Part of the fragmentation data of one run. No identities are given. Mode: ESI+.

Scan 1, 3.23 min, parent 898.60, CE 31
521.07;48
563.97;58
601.41;57
606.31;46
663.33;62
712.90;63
719.05;49
750.05;85
755.91;91
763.39;62
776.62;78
794.24;61
796.90;47
812.23;75
813.78;72
817.85;99
836.23;139
837.32;48
845.33;999
846.26;269
850.66;52
859.55;62
860.27;78
863.90;107
877.61;130
878.66;134
885.14;125
887.11;52

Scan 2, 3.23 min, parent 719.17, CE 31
512.46;135
520.76;460
521.59;245
556.36;190
557.25;115
561.65;401
563.69;270
564.34;105
570.58;999
597.24;224
600.78;210
605.78;213
606.43;270
607.24;168
609.23;151
613.56;271
614.38;99
634.29;110
638.30;311
655.75;418
663.53;282
664.40;127
674.37;195
675.02;949
678.96;144
701.06;155
706.87;370
707.91;354

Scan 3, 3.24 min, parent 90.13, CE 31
57.11;31
60.96;64
61.93;890
72.07;999
73.17;55
90.06;24

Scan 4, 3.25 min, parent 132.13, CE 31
86.14;999

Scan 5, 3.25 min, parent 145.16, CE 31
85.09;999
86.09;62
89.12;28
99.10;33
103.16;50
127.04;501

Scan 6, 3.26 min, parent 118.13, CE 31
72.07;999

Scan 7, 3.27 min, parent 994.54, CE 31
314.10;16
385.12;49
806.97;11
822.53;65
845.47;10
846.17;14
860.74;46
866.60;999
868.46;10
883.68;60
890.15;105
921.98;53
927.78;446
928.75;14
944.98;15
948.88;15
950.30;77
950.99;26
969.41;11
976.50;14
977.49;15

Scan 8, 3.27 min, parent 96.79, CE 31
55.05;583
56.05;45
57.31;50
68.05;144
69.13;999
79.18;576
80.14;71
97.08;125

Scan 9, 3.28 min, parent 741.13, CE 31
435.29;153
515.23;209
516.39;68
520.27;65
548.22;217
549.25;65
618.86;182
619.65;160
624.02;368
632.28;101
633.12;479
651.34;78
659.58;187
660.43;169
661.05;166
664.65;108
668.64;736
669.53;119
673.37;455
674.05;410
677.34;450
678.39;130
682.54;999
683.38;112
687.33;190
717.98;90
723.08;174
732.13;153

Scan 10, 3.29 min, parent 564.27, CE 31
177.12;12
265.03;13
309.06;15
353.07;14
397.26;11
441.06;14
459.30;17
503.21;17
529.16;15
547.19;999

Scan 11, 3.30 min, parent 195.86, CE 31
89.09;16
133.07;18
135.23;13
137.23;15
138.16;14
149.10;13
150.11;18
151.10;19
152.19;11
153.14;13
154.10;30
163.93;999
167.13;13
168.13;19
177.03;81
178.08;76
179.15;16
181.38;11

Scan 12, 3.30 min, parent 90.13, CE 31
60.19;50
60.84;52
61.90;999
72.11;860
73.09;39
90.00;41

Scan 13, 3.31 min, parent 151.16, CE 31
107.11;17
122.10;28
123.13;999
124.14;197
133.08;14

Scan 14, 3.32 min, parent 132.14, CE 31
86.11;999

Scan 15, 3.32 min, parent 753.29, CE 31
295.10;50
529.94;26
571.49;29
580.52;57
599.73;31
600.53;25
609.11;48
613.02;346
613.84;61
621.88;543
622.63;390
631.02;246
631.91;28
664.20;48
665.02;67
666.00;29
669.56;84
673.57;102
678.49;999
679.47;94
687.08;56
687.74;247
696.36;22
721.32;54
722.48;28
734.75;55
735.37;72
743.96;83

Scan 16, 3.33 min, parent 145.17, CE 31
85.10;999
86.15;59
98.13;11
99.14;26
103.18;44
127.04;444

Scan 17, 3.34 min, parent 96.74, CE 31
55.05;321
68.24;125
69.13;999
78.21;151
79.14;698
97.12;218

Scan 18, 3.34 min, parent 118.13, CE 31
72.11;999
100.11;15

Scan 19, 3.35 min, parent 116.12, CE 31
70.09;999
84.10;75
87.18;10
88.18;12
97.00;22

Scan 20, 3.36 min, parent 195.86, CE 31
89.09;18
133.09;15
137.18;23
138.19;25
139.19;10
149.16;20
150.17;21
151.12;28
152.10;11
153.25;17
154.20;35
163.91;999
167.14;21
168.14;21
177.08;52
178.10;80
179.18;15
181.69;18

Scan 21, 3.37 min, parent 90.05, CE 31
57.21;59
58.43;12
61.11;200
62.01;585
72.01;999
73.28;18
90.12;10

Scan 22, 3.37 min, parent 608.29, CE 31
265.03;18
309.04;20
353.03;20
397.19;30
441.12;14
485.13;16
503.20;20
547.33;19
591.16;999

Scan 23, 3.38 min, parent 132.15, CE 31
86.24;999

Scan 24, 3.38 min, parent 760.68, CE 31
270.15;147
330.19;93
333.00;120
369.21;81
387.17;492
388.25;130
558.34;88
583.35;573
584.45;142
594.11;999
595.09;164
604.32;72
644.21;82
648.83;104
649.48;121
658.07;367
658.94;66
686.39;133
692.86;152
696.38;165
697.50;72
701.37;581
702.08;364
736.95;89
741.78;85
742.62;303
750.98;277
751.60;147

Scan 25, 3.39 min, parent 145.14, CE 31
85.12;999
86.16;64
99.14;28
103.09;41
127.05;448

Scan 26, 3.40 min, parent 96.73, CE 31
55.12;291
56.03;110
67.10;51
68.13;291
69.15;999
70.22;63
79.20;218

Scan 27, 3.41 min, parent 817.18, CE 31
270.23;118
274.22;99
301.11;124
302.21;106
319.14;756
320.17;164
330.26;146
387.17;610
388.28;106
429.28;117
447.10;360
583.31;825
584.28;231
594.03;286
604.41;116
649.08;189
658.07;234
672.35;142
696.51;231
697.54;142
731.35;151
749.33;115
750.14;200
758.52;999
759.27;485
760.18;200
799.44;788
800.34;338

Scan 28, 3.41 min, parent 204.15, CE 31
132.10;10
158.11;694
185.98;999

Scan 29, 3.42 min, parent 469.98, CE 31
301.07;36
325.22;34
367.27;39
384.26;58
396.13;999
397.23;280
398.21;63
408.36;50
409.45;80
410.36;42
423.21;170
424.04;62
425.13;43
426.38;70
427.14;36
436.48;50
437.23;60
438.03;39
439.50;85
441.16;35
442.43;104
447.96;39
450.43;121
451.24;288
452.19;400
453.05;120
460.55;51
461.38;45

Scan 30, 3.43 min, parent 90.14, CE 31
57.19;34
58.13;51
60.60;62
61.44;349
62.08;713
72.13;999
72.96;17
90.28;25

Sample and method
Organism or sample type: Rattus norvegicus
MS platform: Thermo Q Exactive Orbitrap
Study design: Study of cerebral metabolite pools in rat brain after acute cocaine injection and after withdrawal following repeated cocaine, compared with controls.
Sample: material: brain tissue; method: positive mode, reversed phase C18-PFP; chromatography: Reversed phase; ACE Excel 2 C18-PFP (100 x 2.1mm, 2um)
Study: Cocaine administration and withdrawal
Repository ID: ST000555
